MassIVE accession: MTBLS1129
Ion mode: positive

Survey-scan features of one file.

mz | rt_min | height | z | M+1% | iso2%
934.573 | 4.27 | 3.1e3 | - | - | -
852.124 | 4.28 | 8.1e3 | - | - | -
439.164 | 4.28 | 4.2e3 | - | - | -
730.396 | 4.29 | 3.2e3 | - | - | -
292.073 | 4.29 | 3.1e3 | - | - | -
255.942 | 4.29 | 8.1e3 | - | - | -
202.216 | 4.29 | 6.7e3 | - | - | -
761.589 | 4.29 | 2.9e3 | - | - | -
290.075 | 4.30 | 6.8e3 | - | - | -
946.135 | 4.30 | 3.4e3 | - | - | -
836.131 | 4.30 | 3.1e3 | - | - | -
353.230 | 4.31 | 6.0e3 | - | - | -
758.568 | 4.31 | 3.3e3 | - | - | -
239.966 | 4.34 | 5.6e3 | - | - | -
199.183 | 4.35 | 9.3e3 | - | - | -
262.236 | 4.35 | 8.4e3 | - | - | -
236.999 | 4.36 | 3.9e3 | - | - | -
758.576 | 4.38 | 2.8e3 | - | - | -
126.989 | 4.39 | 2.8e3 | - | - | -
246.151 | 4.41 | 6.0e3 | - | - | -
851.708 | 4.41 | 4.9e3 | - | - | -
786.597 | 4.42 | 3.8e3 | - | - | -
210.185 | 4.42 | 2.7e3 | - | - | -
255.945 | 4.43 | 9.0e3 | - | - | -
239.966 | 4.45 | 5.8e3 | - | - | -
177.952 | 4.46 | 3.0e3 | - | - | -
657.239 | 4.49 | 3.7e3 | - | - | -
657.233 | 4.50 | 3.6e3 | - | - | -
927.481 | 4.51 | 2.7e3 | - | - | -
101.950 | 4.51 | 7.5e3 | - | - | -
280.100 | 4.51 | 6.9e3 | - | - | -
273.955 | 4.51 | 5.9e3 | - | - | -
141.958 | 4.52 | 4.5e3 | - | - | -
927.332 | 4.53 | 2.8e3 | - | - | -
255.945 | 4.53 | 9.0e3 | - | - | -
255.942 | 4.54 | 9.0e3 | - | - | -
219.896 | 4.55 | 2.9e3 | - | - | -
557.221 | 4.56 | 4.6e3 | - | - | -
177.955 | 4.56 | 2.8e3 | - | - | -
90.506 | 4.59 | 3.6e3 | - | - | -
239.969 | 4.59 | 6.0e3 | - | - | -
287.170 | 4.59 | 5.6e3 | - | - | -
90.526 | 4.59 | 4.3e3 | - | - | -
141.982 | 4.59 | 4.1e3 | - | - | -
231.907 | 4.61 | 5.0e3 | - | - | -
141.958 | 4.61 | 3.9e3 | - | - | -
627.533 | 4.61 | 2.9e3 | - | - | -
167.548 | 4.62 | 2.9e3 | - | - | -
367.136 | 4.62 | 4.2e3 | - | - | -
141.982 | 4.64 | 4.1e3 | - | - | -
126.989 | 4.64 | 4.0e3 | - | - | -
758.566 | 4.64 | 2.8e3 | - | - | -
250.177 | 4.66 | 5.9e3 | - | - | -
301.075 | 4.66 | 3.7e3 | - | - | -
90.507 | 4.66 | 3.6e3 | - | - | -
255.942 | 4.67 | 1.0e4 | - | - | -
786.597 | 4.68 | 3.6e3 | - | - | -
143.996 | 4.68 | 2.0e4 | - | - | -
257.975 | 4.68 | 3.0e3 | - | - | -
271.188 | 4.69 | 9.1e3 | - | - | -
177.953 | 4.69 | 3.2e3 | - | - | -
256.954 | 4.70 | 2.7e3 | - | - | -
226.200 | 4.71 | 4.4e3 | - | - | -
223.063 | 4.72 | 3.6e3 | - | - | -
292.153 | 4.73 | 1.5e4 | 1 | 14 | -
272.936 | 4.73 | 6.8e3 | - | - | -
782.569 | 4.74 | 3.0e3 | - | - | -
237.002 | 4.75 | 3.9e3 | - | - | -
156.041 | 4.76 | 7.0e3 | 2 | 20 | -
176.554 | 4.76 | 3.6e3 | - | - | -
236.999 | 4.77 | 4.1e3 | - | - | -
255.945 | 4.77 | 1.1e4 | - | - | -
359.290 | 4.77 | 3.2e3 | - | - | -
90.507 | 4.79 | 4.0e3 | - | - | -
129.979 | 4.81 | 3.0e3 | - | - | -
255.942 | 4.82 | 1.1e4 | - | - | -
239.966 | 4.82 | 6.7e3 | - | - | -
225.911 | 4.82 | 2.7e3 | - | - | -
353.156 | 4.83 | 1.1e4 | 1 | 14 | -
257.975 | 4.83 | 2.9e3 | - | - | -
90.526 | 4.84 | 3.9e3 | - | - | -
365.279 | 4.86 | 3.5e3 | - | - | -
282.907 | 4.86 | 3.1e3 | - | - | -
605.550 | 4.87 | 3.4e3 | - | - | -
255.157 | 4.87 | 3.3e3 | - | - | -
218.151 | 4.88 | 4.4e3 | - | - | -
219.896 | 4.88 | 3.3e3 | - | - | -
786.606 | 4.88 | 3.1e3 | - | - | -
126.989 | 4.89 | 3.9e3 | - | - | -
255.945 | 4.91 | 1.1e4 | - | - | -
208.943 | 4.91 | 5.1e3 | - | - | -
231.250 | 4.92 | 6.3e3 | - | - | -
288.291 | 4.94 | 7.6e3 | - | - | -
256.954 | 4.94 | 2.8e3 | - | - | -
257.979 | 4.94 | 2.7e3 | - | - | -
344.220 | 4.96 | 4.3e3 | - | - | -
700.128 | 4.97 | 1.1e4 | 1 | 33 | 11
684.160 | 4.97 | 1.0e4 | 1 | 37 | -
357.084 | 4.97 | 8.8e3 | 2 | 39 | -
348.077 | 4.97 | 6.7e3 | 2 | 46 | -
656.169 | 4.97 | 3.1e3 | - | - | -
336.570 | 4.97 | 5.2e3 | - | - | -
557.163 | 4.97 | 3.9e3 | 1 | 38 | -
245.080 | 4.98 | 3.5e3 | - | - | -
288.291 | 4.98 | 1.1e4 | 1 | 18 | -
385.305 | 4.98 | 4.4e3 | - | - | -
257.975 | 5.01 | 2.8e3 | - | - | -
318.880 | 5.01 | 9.1e3 | - | - | -
194.154 | 5.01 | 9.1e3 | - | - | -
280.098 | 5.01 | 5.2e3 | - | - | -
167.012 | 5.02 | 1.6e4 | - | - | -
158.961 | 5.02 | 8.7e3 | - | - | -
215.092 | 5.02 | 4.3e3 | - | - | -
282.907 | 5.02 | 3.2e3 | - | - | -
110.008 | 5.03 | 1.3e4 | - | - | -
512.332 | 5.03 | 4.4e3 | 1 | 30 | -
272.257 | 5.03 | 9.5e3 | - | - | -
260.235 | 5.03 | 2.9e3 | - | - | -
229.142 | 5.05 | 2.8e3 | - | - | -
239.966 | 5.06 | 7.2e3 | - | - | -
82.014 | 5.07 | 4.5e3 | - | - | -
282.903 | 5.07 | 3.2e3 | - | - | -
225.908 | 5.07 | 2.9e3 | - | - | -
231.907 | 5.08 | 5.1e3 | - | - | -
443.232 | 5.09 | 3.1e3 | - | - | -
219.896 | 5.09 | 2.9e3 | - | - | -
244.264 | 5.10 | 3.9e3 | - | - | -
535.205 | 5.11 | 1.4e4 | 1 | 20 | 98
318.105 | 5.11 | 9.1e3 | 1 | 16 | 43
229.139 | 5.12 | 2.8e3 | - | - | -
282.903 | 5.12 | 3.1e3 | - | - | -
225.911 | 5.13 | 2.8e3 | - | - | -
254.246 | 5.14 | 6.0e3 | - | - | -
350.988 | 5.16 | 4.6e3 | - | - | -
327.009 | 5.16 | 2.7e3 | - | - | -
214.252 | 5.16 | 1.1e4 | 1 | 15 | -
348.990 | 5.16 | 5.4e3 | - | - | -
329.003 | 5.16 | 2.7e3 | - | - | -
273.955 | 5.17 | 3.0e3 | - | - | -
229.142 | 5.17 | 3.0e3 | - | - | -
327.178 | 5.18 | 5.1e3 | - | - | -
419.241 | 5.18 | 4.0e3 | - | - | -
282.903 | 5.18 | 3.2e3 | - | - | -
239.966 | 5.19 | 7.2e3 | - | - | -
147.035 | 5.19 | 3.3e3 | - | - | -
256.299 | 5.20 | 6.1e3 | 1 | 20 | -
289.104 | 5.20 | 2.9e3 | - | - | -
218.151 | 5.21 | 4.5e3 | - | - | -
228.270 | 5.22 | 4.0e3 | - | - | -
236.999 | 5.22 | 3.5e3 | - | - | -
230.246 | 5.22 | 2.3e4 | 1 | 15 | -
228.267 | 5.22 | 3.8e3 | - | - | -
229.139 | 5.22 | 3.0e3 | - | - | -
225.911 | 5.23 | 3.0e3 | - | - | -
344.280 | 5.23 | 3.4e3 | - | - | -
256.954 | 5.24 | 3.0e3 | - | - | -
126.989 | 5.26 | 4.3e3 | - | - | -
237.002 | 5.27 | 3.5e3 | - | - | -
238.216 | 5.27 | 4.4e3 | - | - | -
255.945 | 5.28 | 1.2e4 | - | - | -
839.465 | 5.29 | 6.0e3 | - | - | -
839.659 | 5.29 | 5.5e3 | - | - | -
839.258 | 5.29 | 4.5e3 | 1 | 29 | -
839.860 | 5.29 | 3.7e3 | - | - | -
847.253 | 5.29 | 3.2e3 | - | - | -
846.848 | 5.29 | 2.7e3 | - | - | -
847.049 | 5.29 | 3.6e3 | - | - | -
290.945 | 5.29 | 3.2e3 | - | - | -
225.914 | 5.29 | 2.9e3 | - | - | -
232.927 | 5.30 | 6.4e3 | - | - | -
282.907 | 5.31 | 3.4e3 | - | - | -
174.127 | 5.32 | 1.6e4 | 1 | 14 | -
298.276 | 5.33 | 5.2e3 | - | - | -
627.537 | 5.34 | 3.0e3 | - | - | -
324.235 | 5.34 | 1.2e4 | 1 | 21 | -
225.911 | 5.34 | 3.2e3 | - | - | -
126.993 | 5.35 | 3.9e3 | - | - | -
272.933 | 5.36 | 7.7e3 | - | - | -
603.534 | 5.36 | 3.4e3 | - | - | -
219.896 | 5.36 | 2.9e3 | - | - | -
786.596 | 5.36 | 4.1e3 | - | - | -
61.008 | 5.37 | 6.2e3 | - | - | -
256.954 | 5.37 | 2.8e3 | - | - | -
168.023 | 5.38 | 3.4e3 | - | - | -
129.979 | 5.39 | 3.3e3 | - | - | -
627.531 | 5.39 | 3.1e3 | - | - | -
239.969 | 5.39 | 7.1e3 | - | - | -
273.955 | 5.39 | 2.8e3 | - | - | -
453.168 | 5.41 | 6.5e3 | 1 | 28 | -
514.320 | 5.41 | 2.9e3 | 1 | 36 | -
437.193 | 5.41 | 2.0e4 | 1 | 21 | -
415.211 | 5.41 | 6.8e3 | 1 | 23 | -
429.368 | 5.44 | 2.3e4 | 1 | 21 | -
346.197 | 5.44 | 1.6e4 | 1 | 18 | -
268.261 | 5.44 | 3.8e3 | - | - | -
538.203 | 5.44 | 3.0e3 | 1 | 33 | -
325.138 | 5.45 | 1.1e4 | 1 | 16 | -
307.128 | 5.45 | 1.0e4 | 1 | 15 | -
159.076 | 5.45 | 1.0e4 | - | - | -
482.322 | 5.45 | 7.0e3 | 1 | 25 | -
